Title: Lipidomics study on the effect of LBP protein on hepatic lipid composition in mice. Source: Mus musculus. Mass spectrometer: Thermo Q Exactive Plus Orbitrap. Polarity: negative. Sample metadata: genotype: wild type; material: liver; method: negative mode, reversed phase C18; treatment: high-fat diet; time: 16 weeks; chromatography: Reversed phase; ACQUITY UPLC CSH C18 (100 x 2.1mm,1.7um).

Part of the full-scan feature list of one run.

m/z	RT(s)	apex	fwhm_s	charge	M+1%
779.5597	619	8.1e4	6	-	-
229.8724	619	8.1e4	12	-	-
204.9385	619	6.0e4	6	-	-
316.0341	619	5.4e4	6	-	-
248.9587	620	3.9e5	6	-	-
316.9455	620	3.8e5	6	-	-
394.8880	620	3.1e5	6	-	-
378.9158	620	3.0e5	6	-	-
316.7367	620	2.9e5	8	-	-
242.9415	620	2.8e5	7	-	-
310.9287	620	2.0e5	6	-	-
384.9326	620	1.7e5	6	-	-
367.9040	620	1.7e5	6	-	-
326.9011	620	1.6e5	6	-	-
621.5171	620	1.4e5	5	-	-
736.5264	620	1.3e5	6	-	-
215.0174	620	1.3e5	14	-	-
699.4743	620	9.1e4	11	-	-
204.9549	620	6.9e4	12	-	-
266.1495	620	6.6e4	6	-	-
650.4943	622	4.1e5	5	-	-
834.5236	622	3.6e5	5	-	-
536.5008	622	2.4e5	5	-	-
1102.5346	622	2.2e5	11	-	-
230.9539	622	2.0e5	15	-	-
1096.5163	622	1.9e5	12	-	-
306.9352	622	1.2e5	12	-	-
828.5697	622	1.1e5	7	-	-
203.0582	622	8.3e4	12	-	-
852.5696	622	7.2e4	11	-	-
1028.5293	623	3.0e5	10	-	-
956.5309	623	2.0e5	7	-	-
890.5413	623	1.9e5	10	1	41
982.5351	623	1.4e5	12	-	-
1112.4937	623	1.1e5	10	-	-
493.2387	623	1.1e5	11	-	-
217.1061	623	6.7e4	5	-	-
285.9065	623	6.1e4	12	-	-
690.5050	624	2.2e5	7	-	-
215.0198	624	2.0e5	22	-	-
950.5385	624	1.4e5	8	-	-
204.0284	624	1.2e5	10	-	-
726.5410	624	1.1e5	7	-	-
267.1946	624	8.5e4	36	-	-
224.8949	624	6.5e4	6	-	-
273.1324	624	5.1e4	12	-	-
882.5475	626	3.7e5	10	1	63
847.5753	626	3.6e5	8	1	47
914.5462	626	3.3e5	10	1	57
207.9036	626	2.9e5	11	-	-
912.4964	626	2.6e5	7	1	60
944.5657	626	2.5e5	11	1	80
794.5674	626	1.9e5	7	-	-
858.6095	626	1.8e5	7	-	-
201.0749	626	1.3e5	105	-	-
832.5018	626	1.2e5	7	-	-
298.2447	626	1.2e5	14	-	-
224.6436	626	1.1e5	12	-	-
1012.5568	626	9.0e4	7	-	-
211.0957	626	8.4e4	66	-	-
241.1790	626	7.8e4	11	-	-
255.1946	626	7.3e4	11	-	-
299.9584	626	6.8e4	11	-	-
209.0801	626	5.4e4	11	-	-
968.5682	627	4.0e5	15	-	-
1044.5024	627	2.7e5	10	1	54
889.5458	627	1.9e5	8	-	-
239.9011	627	1.9e5	62	-	-
1752.1463	627	1.8e5	8	1	103
241.0236	627	1.1e5	34	-	-
1021.5141	627	8.8e4	7	-	-
257.1008	627	7.3e4	12	-	-
255.1218	627	6.0e4	11	-	-
1035.5553	629	3.7e5	10	-	-
892.5998	629	3.7e5	6	-	-
774.5408	629	2.4e5	6	-	-
1029.5368	629	1.6e5	10	-	-
227.1269	629	1.0e5	15	-	-
229.1063	629	9.6e4	54	-	-
225.1112	629	9.5e4	14	-	-
271.1895	629	7.6e4	11	-	-
852.4935	630	3.5e5	7	-	-
972.5109	630	1.1e5	12	-	-
215.9857	630	6.8e4	8	-	-
232.9296	630	6.6e4	12	-	-
1552.1217	631	4.3e5	6	1	99
881.5163	631	2.1e5	9	-	-
301.5401	633	3.4e5	11	-	-
736.5269	633	1.9e5	7	-	-
208.6307	633	1.3e5	9	-	-
208.8814	633	8.6e4	8	-	-
894.4464	634	2.9e5	8	-	-
911.4638	634	2.3e5	8	-	-
829.5319	634	1.6e5	8	-	-
777.6090	634	1.3e5	7	-	-
1025.4507	634	1.2e5	9	-	-
269.1740	634	7.8e4	36	-	-
1624.0427	635	2.6e5	8	1	100
283.2622	635	1.3e5	148	-	-
390.8676	635	1.0e5	25	-	-
390.9040	635	1.0e5	27	-	-
207.1006	635	9.5e4	12	-	-
486.3486	635	8.4e4	54	-	-
339.2517	635	8.0e4	32	-	-
850.4949	637	4.2e5	9	-	-
913.4682	637	3.8e5	9	-	-
980.4526	637	3.7e5	7	1	42
880.5176	637	3.1e5	11	-	-
886.4824	637	2.8e5	11	-	-
860.5376	637	2.5e5	8	-	-
270.2137	637	9.4e4	37	-	-
208.6360	637	8.9e4	9	-	-
318.7347	638	3.4e5	12	-	-
1038.4826	638	2.9e5	6	-	-
301.5462	638	1.2e5	4	-	-
213.0751	638	8.4e4	66	-	-
872.5614	639	1.4e5	7	-	-
562.4889	639	6.2e4	22	-	-
1016.5772	641	3.4e5	6	1	61
316.9455	641	2.5e5	6	-	-
1548.8674	641	2.4e5	6	-	-
940.5628	641	1.6e5	6	-	-
257.2102	641	6.4e4	61	-	-
738.5052	641	5.1e4	6	-	-
1060.5642	642	3.6e5	6	1	47
214.1505	642	2.7e5	7	-	-
986.5605	642	2.5e5	7	-	-
914.5605	642	2.2e5	6	-	-
1002.5319	642	2.0e5	7	1	48
1054.5468	642	1.6e5	6	-	-
796.5789	642	1.5e5	5	-	-
214.9982	642	1.3e5	68	-	-
1070.5198	642	1.2e5	6	-	-
214.1570	642	1.1e5	6	-	-
788.5773	642	1.1e5	5	-	-
873.5930	642	9.1e4	7	-	-
341.1067	642	8.8e4	14	-	-
239.1270	642	6.4e4	6	-	-
1156.2355	644	1.8e5	5	-	-
214.4014	644	1.2e5	5	-	-
229.9352	644	5.8e4	13	-	-
203.0906	644	4.8e4	79	-	-
563.5014	645	3.9e5	10	1	47
1455.3661	645	3.8e5	6	1	76
1554.1384	645	2.4e5	6	1	109
878.5908	645	1.9e5	10	1	62
658.5405	645	1.8e5	6	-	-
838.5924	645	1.6e5	6	1	71
1590.8371	645	1.1e5	8	1	106
1488.8591	645	1.0e5	6	2	194
363.7167	645	9.1e4	7	-	-
363.9674	645	9.0e4	6	-	-
267.1416	645	8.3e4	13	-	-
214.9923	645	6.5e4	80	-	-
292.0428	645	6.0e4	14	-	-
297.1686	645	5.4e4	62	-	-
1486.0760	646	4.2e5	6	1	113
827.5127	646	3.3e5	7	1	59
956.4538	646	2.9e5	7	1	49
1508.0573	646	2.4e5	6	1	106
840.5009	646	2.2e5	7	1	49
266.1495	646	2.1e5	12	-	-
862.4846	646	1.9e5	7	-	-
856.5220	646	1.7e5	12	1	71
929.4684	646	1.7e5	6	-	-
892.4276	646	1.5e5	7	-	-
910.5134	646	1.5e5	7	-	-
770.5573	646	1.3e5	11	-	-
1277.8012	646	1.3e5	6	1	87
896.4586	646	1.1e5	6	-	-
377.0831	646	1.1e5	17	-	-
298.2447	646	1.0e5	79	-	-
581.5236	646	9.5e4	11	-	-
309.1692	646	7.8e4	14	-	-
211.0958	646	7.6e4	75	-	-
202.6308	646	7.5e4	6	-	-
307.1893	646	6.8e4	82	-	-
215.0656	646	6.7e4	69	-	-
208.0632	646	6.7e4	65	-	-
249.1477	646	6.6e4	13	-	-
209.1163	646	6.5e4	13	-	-
289.1273	646	6.2e4	12	-	-
663.4291	646	5.8e4	18	-	-
217.1060	646	5.5e4	95	-	-
940.4785	648	4.0e5	7	1	48
574.4938	648	3.2e5	7	-	-
601.5127	648	2.0e5	6	-	-
1008.4664	648	1.8e5	7	-	-
868.4801	648	1.7e5	8	-	-
924.5032	648	1.5e5	7	-	-
894.4848	648	1.4e5	7	1	69
1024.4398	648	1.4e5	8	-	-
886.5735	648	1.3e5	8	-	-
936.4683	648	1.2e5	8	-	-
1082.4705	648	1.2e5	6	-	-
232.9298	648	1.0e5	17	-	-
1092.4267	648	8.8e4	6	-	-
962.4707	648	8.5e4	6	-	-
344.1331	648	7.5e4	33	-	-
299.1842	648	6.7e4	29	-	-
214.1432	648	6.3e4	73	-	-
201.1478	648	6.2e4	17	-	-
215.1633	648	5.7e4	32	-	-
293.2102	648	5.5e4	78	-	-
295.1892	648	5.0e4	33	-	-
936.5893	649	2.9e5	6	1	49
1014.4833	649	2.4e5	8	1	66
1261.8072	649	1.5e5	6	-	-
227.1633	649	4.8e4	30	-	-
1486.8906	651	2.0e5	6	1	94
1251.7868	652	4.0e5	7	1	77
1235.7935	652	2.3e5	7	1	86
912.5314	652	9.4e4	10	1	35
859.5801	652	8.0e4	7	-	-
730.5372	652	7.2e4	6	-	-
939.6247	652	6.6e4	22	1	84
1038.4808	652	4.8e4	10	-	-
1099.2669	653	1.4e5	6	1	90
304.9123	653	1.4e5	33	-	-
845.5479	653	7.9e4	12	-	-
239.0578	653	6.5e4	6	-	-
336.9393	653	5.2e4	26	-	-
514.8898	655	2.7e5	26	-	-
598.8504	655	1.3e5	25	-	-
374.9040	655	1.2e5	14	-	-
456.8583	655	1.2e5	28	-	-
384.8593	655	1.1e5	28	-	-
238.9299	655	1.1e5	28	-	-
322.9020	655	1.0e5	28	-	-
510.8781	655	1.0e5	11	-	-
436.8749	655	9.8e4	26	-	-
592.8334	655	7.3e4	28	-	-
372.8990	655	7.0e4	29	-	-
400.9067	655	6.5e4	28	-	-
578.8653	655	6.5e4	23	-	-
985.6312	655	5.9e4	28	-	-
375.8754	655	5.5e4	28	-	-
376.9009	655	4.8e4	22	-	-
332.8576	655	4.5e4	12	-	-
452.9198	656	4.4e5	28	-	-
446.9030	656	3.4e5	28	-	-
520.9067	656	2.8e5	28	-	-
588.8945	656	2.0e5	26	-	-
582.8775	656	1.6e5	28	-	-
628.5492	656	1.5e5	5	-	-
710.4552	656	1.5e5	7	-	-
442.8912	656	1.3e5	28	-	-
306.9352	656	1.2e5	122	-	-
368.8869	656	1.1e5	28	-	-
536.8806	656	8.5e4	14	-	-
666.8371	656	8.2e4	11	-	-
439.8855	656	7.9e4	28	-	-
508.8726	656	7.7e4	26	-	-
504.8621	656	7.3e4	23	-	-
576.8601	656	7.3e4	26	-	-
248.8980	656	7.2e4	29	-	-
430.9251	656	6.9e4	26	-	-
572.8502	656	6.3e4	11	-	-
458.8777	656	5.2e4	5	-	-
566.8339	656	5.1e4	11	-	-
300.9000	656	5.0e4	30	-	-
640.8379	656	4.7e4	21	-	-
660.8202	656	4.7e4	7	-	-
718.8520	656	4.4e4	7	-	-
848.5375	658	2.5e5	7	-	-
865.5755	658	1.7e5	7	1	44
530.8624	658	1.7e5	29	-	-
844.5431	658	1.5e5	12	-	-
916.5258	658	1.2e5	7	-	-
440.8859	658	9.9e4	26	-	-
524.8452	658	8.9e4	26	-	-
468.8935	658	8.5e4	25	-	-
656.8816	658	8.4e4	13	-	-
390.8895	658	7.1e4	26	-	-
503.8786	658	5.8e4	28	-	-
443.8626	658	5.3e4	22	-	-
644.8468	658	5.1e4	11	-	-
356.9190	658	4.7e4	22	-	-
866.6237	658	4.5e4	5	-	-
678.4291	659	1.2e5	6	-	-
586.4932	659	9.9e4	6	-	-
1132.4844	659	9.5e4	7	-	-
816.6070	659	8.5e4	5	-	-
585.4833	659	7.3e4	10	-	-
604.8684	659	5.0e4	23	-	-
996.5122	660	3.7e5	6	1	64
912.5892	660	3.0e5	7	1	48
596.5231	660	1.8e5	7	-	-
1064.4994	660	1.7e5	6	1	61
850.5086	660	1.7e5	6	1	55
922.5100	660	1.4e5	6	-	-
980.5765	660	1.3e5	7	1	55
990.4966	660	1.2e5	6	1	41
918.4945	660	1.1e5	6	1	61
938.4805	660	9.8e4	6	-	-
810.5955	660	9.4e4	7	-	-
818.5672	660	6.6e4	8	1	81
846.5571	660	6.5e4	6	-	-
986.4805	660	5.4e4	6	-	-
950.6052	662	4.0e5	7	1	56
974.6059	662	1.7e5	7	-	-
1006.4673	662	9.7e4	6	-	-
316.8724	662	5.8e4	29	-	-
472.8307	662	5.5e4	26	-	-
666.4290	662	5.0e4	6	-	-
281.1739	662	5.0e4	104	-	-
245.1012	662	4.7e4	7	-	-
972.5121	663	3.6e5	6	1	57
1018.5928	663	2.0e5	7	-	-
1040.4986	663	2.0e5	6	1	55
898.5089	663	1.9e5	6	1	43
826.5085	663	1.9e5	6	1	46
966.4956	663	1.6e5	6	-	-
914.4805	663	1.4e5	7	-	-
894.4961	663	1.3e5	6	1	41
982.4682	663	1.2e5	6	-	-
1108.4848	663	9.8e4	6	-	-
988.4851	663	6.9e4	7	-	-
247.8080	664	1.0e5	82	-	-
866.5166	664	7.8e4	7	-	-
371.8984	664	6.6e4	29	-	-
395.8911	664	4.9e4	26	-	-
746.4834	664	4.5e4	16	-	-
271.0055	664	4.4e4	8	-	-
790.5351	666	3.6e5	7	1	47
924.5898	666	3.2e5	7	1	45
850.5523	666	2.7e5	7	1	44
730.5354	666	2.3e5	8	1	44
762.5030	666	2.2e5	5	-	-
878.5864	666	2.1e5	5	-	-
872.5566	666	1.9e5	5	-	-
764.5189	666	1.8e5	4	-	-
922.5735	666	1.7e5	5	1	60
966.5619	666	1.1e5	21	-	-
993.5803	666	6.7e4	5	-	-
325.8599	666	6.2e4	25	-	-
403.2617	666	4.6e4	22	-	-
808.4993	667	2.1e5	7	1	50
1456.8792	667	1.6e5	7	1	72
964.4561	667	1.2e5	5	-	-
1016.4724	667	1.0e5	5	1	57
219.8434	667	6.1e4	32	-	-
472.3332	667	5.4e4	62	-	-
401.1201	667	5.0e4	22	-	-
350.1231	667	4.7e4	25	-	-
916.5251	668	2.8e5	5	1	43
1022.4885	668	2.4e5	5	1	45
1159.7133	668	2.0e5	10	1	61
844.5431	668	1.9e5	7	1	60
880.4973	668	1.7e5	7	1	54
876.4863	668	1.5e5	5	-	-
948.4853	668	1.4e5	7	-	-
816.6083	668	1.2e5	6	1	51
896.4679	668	1.1e5	5	-	-
1090.4755	668	1.1e5	5	-	-
870.4891	668	9.3e4	5	-	-
944.4727	668	9.2e4	7	-	-
838.5082	668	6.7e4	7	-	-
1181.6959	668	6.1e4	8	-	-
279.8547	668	5.9e4	29	-	-
332.9195	668	5.6e4	28	-	-
980.5180	668	5.4e4	5	-	-
316.8850	668	5.0e4	12	-	-
1033.4515	668	4.6e4	5	-	-
276.7973	670	2.3e5	11	-	-
211.8808	670	1.9e5	14	-	-
725.5535	670	6.0e4	6	-	-
498.8462	670	5.4e4	23	-	-
1210.7250	670	5.1e4	18	-	-
462.8754	671	2.0e5	29	-	-
306.9170	671	1.5e5	29	-	-
786.6053	671	9.5e4	6	-	-
262.8780	671	8.3e4	25	-	-
650.8645	671	7.8e4	25	-	-
818.6297	671	7.6e4	7	-	-
556.8775	671	5.7e4	23	-	-
660.8207	671	5.4e4	6	-	-
458.8768	671	4.7e4	11	-	-
308.9138	673	7.0e4	11	-	-
794.5284	673	5.8e4	6	-	-
444.8884	673	5.1e4	11	-	-
1010.5487	674	2.7e5	6	1	53
796.5594	674	1.6e5	6	-	-
1078.5360	674	1.4e5	6	-	-
864.5462	674	1.4e5	4	-	-
537.4854	674	8.6e4	10	-	-
317.9490	674	5.1e4	28	-	-
230.9539	675	1.6e5	122	-	-
1536.8679	677	2.4e5	6	1	87
965.6143	677	2.4e5	7	1	37
870.6193	677	1.6e5	6	-	-
820.6143	677	7.0e4	17	-	-
702.5403	678	2.2e5	8	1	49
1007.5851	678	1.9e5	10	1	56
958.5473	678	1.8e5	11	1	57
1275.6963	678	1.5e5	14	1	88
861.5814	678	1.1e5	7	-	-
962.6744	678	8.3e4	6	-	-
1001.5696	678	8.0e4	8	-	-
1075.5748	678	7.9e4	8	1	63
